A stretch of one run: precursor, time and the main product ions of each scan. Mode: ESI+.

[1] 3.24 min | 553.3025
89.0595 111
101.0593 23
133.0850 116
134.0883 12
166.0910 16
177.1137 59
189.0452 12
207.0522 15
221.1380 22
261.1337 12
283.1761 12
437.2410 19
481.2615 18
525.2892 21
537.2885 12
542.3109 64
542.8107 49
543.3119 13
550.2929 124
550.7972 57
551.3101 46
553.3021 999

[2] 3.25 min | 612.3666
87.0411 90
89.0596 847
99.0458 107
133.0855 999
134.0896 87
175.0961 105
177.1099 389
180.1001 107
195.1184 73
221.1387 103
239.1533 99
240.1519 90
283.1809 79
327.2019 121
345.1836 163
470.2755 94
575.3215 135
601.3508 75
601.8460 74
609.3200 119
609.8407 100
610.3162 78

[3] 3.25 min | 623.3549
89.0595 852
90.0641 155
133.0867 999
145.0871 125
177.1111 576
189.1131 202
221.1343 234
235.1018 152
261.1296 157
262.1316 152
305.1528 257
328.1783 162
349.1781 192
393.2098 239
437.2330 117
481.2615 239
525.2839 172
611.3643 172
612.3607 287
612.8570 214
621.2514 167
623.3564 864

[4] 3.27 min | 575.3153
89.0596 46
101.0586 7
133.0850 48
166.0912 8
177.1111 27
233.0720 9
337.1050 8
349.1827 9
365.1384 17
393.2074 12
437.2339 17
481.2613 18
525.2904 12
537.2853 9
564.3242 104
564.8275 74
565.3281 27
569.3153 7
572.3079 103
572.8224 59
573.3336 55
575.3161 999

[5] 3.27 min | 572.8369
89.0601 438
133.0853 424
177.1134 234
305.1592 77
313.1733 79
335.1824 72
365.1336 196
379.2080 68
393.2155 69
437.2374 136
481.2647 146
525.2910 158
526.2832 77
537.2906 81
561.8401 123
562.3476 72
564.3250 999
564.8275 574
565.3296 175
569.3187 94
570.3113 80
570.3480 76

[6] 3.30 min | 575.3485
87.0452 86
89.0596 743
90.0645 123
101.0570 119
107.0738 74
131.0694 54
133.0854 999
145.0845 50
175.0939 52
177.1113 524
189.1116 97
199.1273 59
221.1386 109
239.1485 60
265.1642 73
283.1746 71
327.2016 79
365.1339 165
371.2260 62
459.2823 65
564.8298 79
572.3052 92

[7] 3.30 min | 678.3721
87.0412 24
89.0594 107
90.0639 17
133.0848 122
177.1133 49
221.1358 23
261.1315 20
337.1019 70
365.1386 72
393.2093 31
666.3730 33
666.8759 38
667.3879 100
667.8826 153
668.3795 17
668.8799 17
674.8663 25
675.3722 100
675.8874 163
676.3660 40
676.3987 89
678.3734 999

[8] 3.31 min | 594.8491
89.0592 636
133.0857 460
177.1137 330
221.1353 202
277.0984 109
313.1729 89
316.1237 92
337.0738 83
349.1794 100
437.2352 142
449.2373 132
542.3145 93
564.8309 95
569.3106 139
581.3143 119
583.8605 153
584.3655 140
586.3358 999
586.8397 705
587.3398 210
592.3527 90
593.2440 92

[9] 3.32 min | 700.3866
89.0592 98
133.0856 86
177.1103 35
217.1047 23
233.0768 17
305.1599 22
323.1434 22
349.1853 20
393.2083 32
437.2390 32
688.3829 45
688.8898 62
689.3948 138
689.8902 90
690.4011 53
690.9003 18
696.3672 18
696.8810 35
697.3779 108
697.8973 164
698.4041 103
700.3854 999

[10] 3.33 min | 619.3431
89.0598 44
133.0856 65
177.1102 18
180.1021 10
305.1448 20
337.1026 20
437.2357 28
481.2599 18
489.2775 11
525.2828 16
569.3184 21
581.3138 10
586.8307 12
608.3491 101
608.8561 48
609.3531 34
609.8705 13
613.3434 14
616.3329 109
616.8603 126
617.3658 49
619.3427 999

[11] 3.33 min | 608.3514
89.0598 610
133.0857 999
134.0899 85
177.1118 326
239.1460 93
283.1749 110
291.1624 103
337.1036 124
343.1647 259
344.1745 306
349.1845 90
393.2044 117
437.2491 106
468.2489 417
481.2624 127
482.2643 116
493.2590 89
525.2915 123
569.3195 108
593.3389 366
605.8663 91
608.3533 224

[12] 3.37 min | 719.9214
89.0596 454
131.0644 157
133.0853 999
134.0896 103
145.0873 105
151.0970 149
177.1118 295
217.1063 105
278.0956 151
283.1718 145
337.1061 113
391.1458 107
401.2313 153
519.2617 124
710.4106 212
710.8983 170
711.4043 471
711.9067 232
712.4103 107
717.3594 128
717.9631 145
718.3801 722

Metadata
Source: Homo sapiens
MS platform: maXis
Sample: material: feces
Title: Danone fermentation study
